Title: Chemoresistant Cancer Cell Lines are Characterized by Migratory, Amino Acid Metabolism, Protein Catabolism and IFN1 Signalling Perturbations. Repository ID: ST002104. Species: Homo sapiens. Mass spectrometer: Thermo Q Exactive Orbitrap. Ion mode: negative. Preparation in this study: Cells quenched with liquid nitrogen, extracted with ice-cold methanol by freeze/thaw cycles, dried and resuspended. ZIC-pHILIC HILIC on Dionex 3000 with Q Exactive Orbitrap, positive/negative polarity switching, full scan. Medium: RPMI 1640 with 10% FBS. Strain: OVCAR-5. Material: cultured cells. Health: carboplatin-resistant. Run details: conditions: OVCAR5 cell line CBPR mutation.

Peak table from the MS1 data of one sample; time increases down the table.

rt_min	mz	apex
15.23	91.0284	3.8e5
15.23	144.9689	3.2e5
15.23	613.1396	2.5e5
15.24	137.0404	9.3e5
15.24	590.6879	3.1e5
15.24	354.7810	2.5e5
15.26	211.9705	2.0e6
15.26	247.9471	1.3e6
15.26	96.9629	3.7e5
15.26	88.0402	3.6e5
15.26	485.7956	2.5e5
15.27	269.9290	1.5e6
15.27	247.0391	1.4e6
15.27	191.9857	1.2e6
15.27	249.9442	8.9e5
15.27	271.9262	8.5e5
15.27	213.9676	5.4e5
15.27	317.9345	5.0e5
15.27	428.8090	4.2e5
15.27	375.8930	4.1e5
15.27	216.0123	3.3e5
15.27	116.0714	3.2e5
15.29	153.0280	6.7e5
15.29	418.7636	5.8e5
15.29	446.7991	5.2e5
15.29	357.9279	4.0e5
15.29	305.9060	3.6e5
15.29	606.7827	3.5e5
15.29	96.9879	3.4e5
15.29	501.7240	3.0e5
15.30	194.0044	1.2e6
15.30	259.9758	1.1e6
15.30	251.9630	7.9e5
15.30	327.8879	5.2e5
15.30	299.9690	4.1e5
15.30	101.9888	3.0e5
15.32	272.0058	5.2e5
15.32	542.7272	4.8e5
15.32	554.7593	4.5e5
15.32	720.6994	4.3e5
15.32	210.9865	4.1e5
15.32	355.8292	3.5e5
15.32	96.9249	3.3e5
15.32	191.0016	3.2e5
15.34	214.0484	1.9e6
15.34	180.8127	5.7e5
15.34	353.8636	4.3e5
15.34	212.9991	4.3e5
15.34	360.8061	4.2e5
15.34	618.7331	3.9e5
15.34	193.0204	3.8e5
15.34	99.9747	3.0e5
15.34	454.8088	2.6e5
15.35	189.0045	1.1e6
15.35	566.7877	5.1e5
15.35	411.7915	4.7e5
15.35	132.9151	3.7e5
15.35	212.8763	3.6e5
15.35	185.9710	3.3e5
15.35	513.7753	3.2e5
15.35	167.9607	3.2e5
15.35	499.7232	2.9e5
15.35	393.7648	2.9e5
15.37	475.7529	1.0e6
15.37	490.7720	5.5e5
15.37	519.7520	5.3e5
15.37	690.6612	4.8e5
15.37	96.9796	4.6e5
15.37	132.8717	4.4e5
15.37	405.8060	4.2e5
15.37	464.8007	3.8e5
15.37	257.8541	3.7e5
15.37	94.9350	3.4e5
15.38	97.9777	8.1e5
15.38	483.7953	6.2e5
15.38	87.0086	5.7e5
15.38	92.9377	5.1e5
15.38	361.8044	4.8e5
15.38	461.7936	4.3e5
15.38	144.9812	3.4e5
15.38	150.9986	3.2e5
15.40	523.7255	6.4e5
15.40	426.7655	5.1e5
15.40	546.7254	5.0e5
15.40	418.7925	4.5e5
15.40	218.8777	4.3e5
15.40	486.7675	4.0e5
15.40	152.8899	4.0e5
15.40	158.9373	3.6e5
15.40	143.0348	3.1e5
15.41	469.7780	1.2e6
15.41	476.7517	6.4e5
15.41	471.7458	5.3e5
15.41	452.7201	5.0e5
15.41	417.7664	5.0e5
15.41	497.7566	4.9e5
15.41	676.6912	4.9e5
15.41	588.6360	4.8e5
15.41	144.9691	3.7e5
15.41	308.7747	3.5e5
15.41	750.6160	3.2e5
15.43	478.7322	1.8e6
15.43	598.6436	1.3e6
15.43	178.9072	1.3e6
15.43	584.6970	1.3e6
15.43	374.7647	1.2e6
15.43	532.6715	1.1e6
15.43	412.7889	9.9e5
15.43	427.7468	7.9e5
15.43	397.7691	6.8e5
15.43	448.7415	6.1e5
15.43	443.7653	5.7e5
15.43	389.7845	5.7e5
15.43	527.7360	5.7e5
15.43	419.7626	5.2e5
15.43	525.7271	5.1e5
15.43	556.7152	4.0e5
15.43	201.8926	3.7e5
15.43	436.7171	3.1e5
15.44	445.7746	1.4e6
15.44	354.8019	1.4e6
15.44	446.7727	1.4e6
15.44	536.6914	1.2e6
15.44	432.7234	1.1e6
15.44	566.7295	1.1e6
15.44	354.8287	9.3e5
15.44	294.8243	8.7e5
15.44	474.7535	8.1e5
15.44	452.7487	7.5e5
15.44	642.6565	7.2e5
15.44	356.8241	6.6e5
15.44	636.6385	6.5e5
15.44	694.6554	6.3e5
15.44	204.9412	5.9e5
15.44	654.6054	5.0e5
15.44	484.6658	4.1e5
15.44	268.7857	4.0e5
15.44	276.8366	3.9e5
15.44	252.8177	3.9e5
15.44	453.7182	3.8e5
15.44	446.7451	3.7e5
15.44	190.9548	3.3e5
15.46	236.8657	2.5e6
15.46	356.7988	1.9e6
15.46	393.7908	1.3e6
15.46	474.7136	1.2e6
15.46	413.7876	1.0e6
15.46	550.6375	8.6e5
15.46	503.7332	7.7e5
15.46	238.8633	7.5e5
15.46	434.7208	7.4e5
15.46	292.8273	7.3e5
15.46	441.7676	7.0e5
15.46	398.7672	7.0e5
15.46	450.7510	6.9e5
15.46	533.7108	6.8e5
15.46	600.6411	6.7e5
15.46	624.6897	6.4e5
15.46	732.6495	6.4e5
15.46	368.7891	6.2e5
15.46	552.6351	6.2e5
15.46	510.7071	5.6e5
15.46	467.7677	5.2e5
15.46	394.7616	5.0e5
15.46	564.7122	4.9e5
15.46	368.7485	4.3e5
15.46	340.8328	3.7e5
15.46	354.7810	3.7e5
15.46	423.7425	3.6e5
15.46	477.7206	3.5e5
15.46	632.6220	3.5e5
15.46	553.7037	3.3e5
15.47	312.7872	2.1e6
15.47	414.7575	2.0e6
15.47	270.8453	2.0e6
15.47	588.6897	1.4e6
15.47	421.7725	1.2e6
15.47	596.6471	1.0e6
15.47	580.6769	1.0e6
15.47	262.8417	7.9e5
15.47	684.6444	7.9e5
15.47	524.7207	7.5e5
15.47	442.7667	7.3e5
15.47	376.7618	6.6e5
15.47	196.8700	6.5e5
15.47	476.7136	6.1e5
15.47	456.7254	6.0e5
15.47	594.6496	5.9e5
15.47	415.7970	5.8e5
15.47	638.6355	5.7e5
15.47	394.7903	5.7e5
15.47	472.7445	5.5e5
15.47	390.7831	5.4e5
15.47	399.7659	4.6e5
15.47	453.7469	4.3e5
15.47	166.9501	3.6e5
15.49	272.7948	2.4e6
15.49	538.6875	2.3e6
15.49	272.8423	2.3e6
15.49	234.8687	2.3e6
